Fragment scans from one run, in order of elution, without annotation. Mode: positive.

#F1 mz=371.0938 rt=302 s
mz_values = [73.014, 91.026, 149.022, 167.034, 169.014, 225.028, 250.953, 265.006, 266.986, 267.986, 268.967, 269.966, 281.039, 283.018, 284.020, 284.997, 285.998, 286.994, 299.050, 300.052, 301.047, 303.009, 355.061]
intensity_values = [25, 5, 11, 10, 5, 6, 6, 4, 46, 10, 27, 5, 13, 12, 4, 100, 21, 15, 39, 10, 6, 10, 8]

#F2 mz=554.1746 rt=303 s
mz_values = [73.014, 91.027, 149.022, 167.034, 207.015, 223.048, 224.048, 225.028, 226.028, 227.021, 266.986, 267.987, 268.970, 281.039, 282.039, 283.033, 284.998, 285.998, 286.995, 297.072, 299.050, 300.051, 301.048, 303.009, 355.061, 356.062, 357.059, 358.061, 359.021, 371.094, 372.094, 373.082]
intensity_values = [11, 3, 4, 3, 12, 90, 20, 56, 9, 5, 16, 4, 4, 22, 6, 4, 55, 15, 8, 7, 71, 21, 10, 6, 100, 38, 21, 4, 6, 15, 6, 5]

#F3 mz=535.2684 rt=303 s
mz_values = [73.013, 91.027, 167.034, 207.015, 223.047, 224.048, 225.027, 226.029, 266.986, 267.984, 268.966, 281.039, 282.040, 284.998, 285.999, 286.996, 297.072, 299.050, 300.052, 303.011, 355.062, 356.061, 357.059, 359.021, 371.092, 372.095, 373.076, 435.250, 436.251, 447.214, 448.220, 507.273, 508.277, 515.243, 533.252, 535.268]
intensity_values = [4, 2, 2, 3, 21, 3, 18, 3, 10, 2, 3, 6, 2, 29, 5, 2, 2, 22, 5, 3, 41, 10, 4, 3, 7, 2, 2, 5, 2, 4, 2, 12, 4, 3, 5, 100]

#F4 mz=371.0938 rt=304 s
mz_values = [73.014, 91.026, 149.022, 151.002, 167.034, 169.013, 225.026, 250.953, 265.007, 266.987, 267.985, 268.967, 269.965, 270.963, 281.039, 282.040, 283.021, 284.021, 284.998, 285.998, 286.996, 299.051, 300.051, 301.048, 303.009, 355.062]
intensity_values = [19, 7, 8, 4, 9, 5, 5, 4, 4, 40, 12, 32, 6, 5, 15, 3, 12, 3, 100, 22, 14, 37, 8, 6, 10, 9]

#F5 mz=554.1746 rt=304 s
mz_values = [73.013, 91.027, 149.022, 167.035, 207.015, 223.048, 224.048, 225.027, 226.027, 227.024, 266.986, 267.988, 268.970, 281.039, 282.038, 283.035, 284.997, 285.997, 286.996, 297.071, 299.051, 300.051, 301.048, 303.010, 355.061, 356.062, 357.060, 359.020, 371.093, 372.094, 373.082]
intensity_values = [9, 4, 3, 4, 11, 86, 20, 51, 11, 6, 17, 4, 4, 18, 5, 4, 49, 12, 6, 5, 71, 21, 11, 5, 100, 34, 21, 7, 16, 5, 4]

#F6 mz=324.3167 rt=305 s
mz_values = [69.036, 71.051, 81.038, 83.053, 88.081, 93.040, 97.035, 97.072, 100.047, 107.057, 109.073, 111.055, 111.090, 114.064, 121.075, 125.070, 135.093, 142.099, 149.108, 156.116, 157.121, 158.132, 163.126, 170.133, 171.137, 184.150, 185.155, 198.167, 212.184, 219.194, 226.200, 240.217, 254.234, 268.249, 282.266, 324.316]
intensity_values = [3, 7, 2, 6, 16, 3, 2, 6, 3, 4, 3, 2, 2, 6, 4, 2, 6, 9, 2, 16, 2, 2, 2, 18, 3, 16, 2, 11, 7, 3, 8, 4, 7, 3, 2, 100]

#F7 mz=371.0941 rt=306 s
mz_values = [73.014, 91.026, 149.021, 167.033, 225.027, 265.008, 266.986, 267.989, 268.967, 269.967, 270.964, 281.038, 283.020, 284.025, 284.997, 285.998, 286.997, 299.051, 300.055, 301.048, 303.009, 355.060]
intensity_values = [23, 6, 8, 9, 4, 3, 38, 10, 27, 4, 6, 7, 11, 3, 100, 17, 10, 40, 11, 10, 12, 6]

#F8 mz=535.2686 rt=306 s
mz_values = [73.013, 91.024, 149.023, 207.016, 223.048, 224.050, 225.026, 226.028, 266.986, 281.038, 284.998, 285.998, 299.051, 300.052, 301.048, 303.011, 355.061, 356.063, 357.057, 359.019, 371.089, 373.076, 433.195, 434.244, 435.248, 436.250, 447.214, 448.216, 453.330, 461.228, 463.280, 506.227, 507.274, 508.274, 533.250, 535.268]
intensity_values = [4, 1, 2, 2, 12, 2, 12, 2, 5, 4, 17, 4, 14, 3, 1, 1, 25, 6, 3, 1, 3, 2, 1, 2, 5, 1, 4, 1, 2, 1, 1, 2, 12, 5, 2, 100]

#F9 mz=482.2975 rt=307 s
mz_values = [364.314, 365.317, 366.321, 400.292, 401.295, 402.290, 403.292, 446.320, 447.322, 482.296]
intensity_values = [100, 24, 3, 80, 24, 26, 5, 16, 4, 5]

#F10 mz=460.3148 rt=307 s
mz_values = [102.062, 144.079, 162.091, 364.313, 365.317, 366.322, 386.273, 392.309, 393.313, 400.291, 401.296, 402.290, 403.292, 422.222, 423.227, 424.220, 428.287, 429.290, 430.286, 460.315]
intensity_values = [6, 5, 18, 92, 23, 4, 3, 34, 10, 100, 29, 36, 6, 13, 4, 5, 39, 10, 14, 9]

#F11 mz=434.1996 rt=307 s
mz_values = [105.041, 152.029, 153.038, 166.048, 338.162, 340.158, 344.233, 374.139, 380.210, 381.214, 382.207, 383.211, 396.207, 397.205, 398.212, 416.189, 417.191, 418.185, 419.190, 431.346, 434.199]
intensity_values = [6, 8, 32, 6, 7, 3, 5, 3, 100, 24, 30, 3, 16, 3, 9, 77, 18, 56, 8, 4, 23]

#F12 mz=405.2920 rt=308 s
mz_values = [83.055, 93.041, 95.055, 105.042, 107.056, 109.036, 117.042, 119.060, 121.075, 133.077, 135.093, 145.078, 147.093, 149.109, 159.094, 161.072, 165.105, 173.075, 179.085, 185.115, 190.103, 360.315, 364.240, 364.311, 365.252, 365.323, 366.310, 402.289, 403.297, 405.290]
intensity_values = [2, 3, 3, 15, 2, 2, 2, 2, 2, 2, 2, 2, 2, 2, 2, 2, 2, 2, 3, 2, 2, 2, 4, 4, 3, 2, 2, 3, 3, 100]

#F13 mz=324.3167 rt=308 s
mz_values = [69.035, 71.052, 81.039, 83.054, 86.030, 88.081, 93.041, 95.056, 97.035, 97.072, 100.047, 107.057, 109.074, 111.054, 114.064, 121.074, 128.082, 135.093, 142.099, 149.110, 156.116, 157.120, 163.128, 170.133, 184.150, 185.152, 198.167, 199.170, 212.184, 219.196, 226.200, 240.219, 254.234, 268.252, 282.268, 324.316]
intensity_values = [3, 11, 2, 7, 3, 21, 2, 3, 3, 5, 2, 4, 3, 3, 7, 4, 2, 5, 9, 3, 20, 3, 2, 18, 20, 2, 11, 2, 7, 2, 6, 4, 7, 3, 2, 100]

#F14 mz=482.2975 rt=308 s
mz_values = [364.313, 365.317, 366.320, 400.292, 401.295, 402.289, 403.292, 446.319, 447.323, 482.297]
intensity_values = [100, 26, 3, 83, 23, 29, 5, 15, 5, 5]

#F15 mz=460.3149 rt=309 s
mz_values = [102.063, 144.078, 162.091, 364.314, 365.317, 366.321, 392.310, 393.312, 400.291, 401.295, 402.289, 403.293, 422.222, 424.337, 428.288, 429.290, 430.285, 460.316]
intensity_values = [8, 5, 17, 100, 25, 3, 40, 10, 86, 24, 30, 4, 3, 3, 32, 10, 12, 6]

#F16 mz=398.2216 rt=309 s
mz_values = [126.011, 169.035, 182.044, 304.199, 362.243, 363.246, 364.244, 364.314, 398.221]
intensity_values = [5, 11, 8, 3, 100, 23, 5, 7, 45]

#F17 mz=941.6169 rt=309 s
mz_values = [364.314, 365.317, 400.292, 401.295, 402.289, 446.320, 447.323, 448.326, 482.297, 483.301, 484.295, 485.299]
intensity_values = [22, 6, 24, 6, 8, 100, 28, 4, 83, 23, 25, 6]

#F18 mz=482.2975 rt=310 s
mz_values = [364.313, 365.317, 366.319, 400.291, 401.295, 402.290, 403.292, 446.319, 447.322, 482.297]
intensity_values = [100, 26, 3, 71, 20, 24, 4, 14, 3, 4]

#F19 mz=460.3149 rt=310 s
mz_values = [102.063, 144.078, 162.091, 364.313, 365.317, 392.310, 393.313, 400.291, 401.295, 402.289, 403.293, 428.287, 429.290, 430.285, 460.314]
intensity_values = [7, 6, 16, 100, 25, 39, 11, 76, 23, 26, 4, 29, 9, 11, 5]

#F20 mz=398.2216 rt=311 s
mz_values = [126.012, 168.027, 169.035, 170.041, 182.044, 304.199, 362.244, 363.247, 364.243, 364.313, 398.221]
intensity_values = [5, 3, 10, 3, 9, 3, 100, 22, 5, 7, 45]

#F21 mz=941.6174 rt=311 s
mz_values = [364.314, 365.317, 400.292, 401.295, 402.290, 446.320, 447.323, 448.327, 482.297, 483.301, 484.295, 485.298]
intensity_values = [22, 5, 18, 5, 5, 100, 27, 4, 63, 17, 19, 4]

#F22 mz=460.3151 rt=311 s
mz_values = [102.063, 144.079, 162.091, 364.313, 365.317, 366.320, 392.309, 393.313, 400.291, 401.295, 402.289, 428.287, 429.290, 430.286, 460.314]
intensity_values = [6, 4, 11, 100, 27, 3, 39, 10, 37, 11, 14, 14, 5, 5, 3]

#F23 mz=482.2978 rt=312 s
mz_values = [364.313, 365.317, 400.292, 401.295, 402.289, 446.320, 447.323]
intensity_values = [100, 26, 25, 7, 9, 15, 4]

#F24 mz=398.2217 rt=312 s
mz_values = [126.011, 168.027, 169.035, 170.041, 182.044, 304.198, 362.243, 363.247, 364.244, 364.313, 398.221]
intensity_values = [9, 4, 15, 4, 10, 5, 100, 23, 5, 12, 77]

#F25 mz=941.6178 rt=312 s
mz_values = [364.314, 365.317, 400.292, 446.320, 447.324, 448.327, 482.297, 483.301, 484.296]
intensity_values = [22, 5, 6, 100, 27, 4, 36, 10, 11]

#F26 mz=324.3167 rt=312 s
mz_values = [69.035, 71.051, 81.038, 83.053, 86.030, 88.082, 89.082, 95.056, 97.035, 97.071, 100.048, 107.057, 109.075, 111.054, 111.089, 121.075, 125.070, 135.093, 139.088, 142.098, 149.109, 153.105, 156.116, 163.126, 170.134, 171.139, 184.150, 198.166, 199.171, 212.186, 226.204, 240.217, 254.240, 268.250, 282.264, 324.317]
intensity_values = [5, 4, 4, 7, 5, 11, 2, 3, 4, 5, 5, 4, 5, 3, 2, 10, 3, 9, 3, 8, 3, 2, 25, 3, 20, 6, 18, 12, 4, 8, 4, 7, 5, 5, 2, 100]

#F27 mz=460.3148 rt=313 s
mz_values = [102.062, 144.078, 162.091, 364.313, 365.317, 392.310, 393.313, 400.291, 401.295, 402.289, 428.287, 430.285]
intensity_values = [5, 3, 10, 100, 26, 39, 11, 26, 7, 9, 10, 4]

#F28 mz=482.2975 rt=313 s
mz_values = [364.313, 365.317, 366.320, 400.292, 401.295, 402.289, 446.319, 447.323]
intensity_values = [100, 26, 3, 21, 6, 7, 14, 4]

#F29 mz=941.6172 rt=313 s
mz_values = [364.314, 365.317, 400.292, 446.320, 447.323, 448.326, 482.297, 483.301, 484.295]
intensity_values = [21, 5, 8, 100, 26, 4, 41, 11, 12]

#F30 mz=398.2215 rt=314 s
mz_values = [126.012, 168.026, 169.035, 170.042, 182.044, 304.198, 362.243, 363.247, 364.243, 364.313, 398.221]
intensity_values = [7, 3, 13, 3, 9, 4, 100, 23, 5, 15, 58]

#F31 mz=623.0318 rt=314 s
mz_values = [289.932, 331.944, 351.952, 393.965, 413.971, 415.966, 455.984, 457.979, 475.990, 477.986, 478.984, 540.004, 541.006, 558.016, 623.032]
intensity_values = [4, 8, 6, 15, 9, 9, 13, 4, 15, 29, 4, 76, 9, 23, 100]

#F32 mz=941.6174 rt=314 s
mz_values = [364.313, 365.317, 400.291, 446.320, 447.323, 448.326, 482.297, 483.300, 484.295]
intensity_values = [24, 6, 8, 100, 27, 4, 37, 11, 12]

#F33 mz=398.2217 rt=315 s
mz_values = [126.012, 168.027, 169.035, 170.041, 182.043, 304.198, 362.243, 363.247, 364.243, 364.313, 398.221]
intensity_values = [8, 4, 13, 3, 9, 3, 100, 23, 6, 11, 61]

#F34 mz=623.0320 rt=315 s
mz_values = [269.922, 287.936, 289.933, 331.945, 351.953, 393.964, 413.971, 415.967, 455.983, 457.979, 475.990, 477.985, 540.004, 541.006, 558.014, 623.032]
intensity_values = [3, 4, 4, 8, 6, 17, 11, 11, 16, 5, 17, 30, 79, 9, 27, 100]

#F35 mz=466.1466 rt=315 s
mz_values = [102.062, 162.091, 202.999, 216.007, 299.050, 364.313, 365.316, 366.320, 367.323, 393.313, 394.191, 394.316, 395.193, 396.187, 403.293, 404.295, 430.168, 431.171, 431.286, 432.165, 432.301, 433.169, 434.165, 466.144]
intensity_values = [3, 5, 6, 7, 3, 14, 79, 16, 5, 32, 21, 8, 5, 6, 12, 4, 100, 26, 7, 64, 4, 9, 6, 4]

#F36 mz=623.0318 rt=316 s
mz_values = [269.923, 289.931, 331.945, 351.952, 353.947, 393.964, 413.970, 415.966, 455.982, 457.980, 475.990, 477.985, 540.004, 541.007, 558.015, 623.031]
intensity_values = [4, 6, 9, 7, 4, 16, 10, 11, 15, 5, 17, 29, 79, 10, 25, 100]

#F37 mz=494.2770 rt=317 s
mz_values = [102.063, 144.079, 162.091, 223.048, 225.026, 237.065, 359.020, 398.276, 399.279, 400.273, 420.237, 426.272, 427.276, 428.270, 434.254, 435.257, 436.251, 437.255, 438.251, 456.188, 462.249, 463.253, 464.247, 465.249, 494.274]
intensity_values = [9, 6, 19, 3, 5, 11, 7, 49, 11, 14, 3, 15, 5, 5, 100, 29, 63, 11, 4, 3, 40, 10, 26, 3, 7]

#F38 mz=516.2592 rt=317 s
mz_values = [398.275, 399.279, 400.274, 434.254, 435.257, 436.252, 437.254, 438.250, 480.282, 516.260]
intensity_values = [51, 14, 14, 100, 27, 62, 9, 4, 8, 9]

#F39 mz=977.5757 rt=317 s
mz_values = [364.314, 365.317, 434.254, 436.252, 446.320, 447.324, 448.325, 480.282, 482.296, 483.300, 484.295, 516.260, 517.263, 518.257, 519.260]
intensity_values = [18, 5, 8, 5, 100, 27, 3, 4, 28, 8, 9, 22, 7, 14, 4]

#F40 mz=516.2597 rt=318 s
mz_values = [398.276, 399.279, 400.273, 434.254, 435.257, 436.251, 437.255, 438.249, 480.281, 516.259]
intensity_values = [57, 15, 17, 100, 26, 62, 10, 4, 7, 8]

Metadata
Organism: Moorena bouillonii
MS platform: impact HD
Extract: dichloromethane-methanol (2:1)
Setting: Saipan
Material: cyanobacterial biomass
Latitude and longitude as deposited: 15.16 N, 145.70 E
Shrimp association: shrimp
Dataset: Moorena bouillonii extracts
Tags: Cyanobacterium, Moorena bouillonii
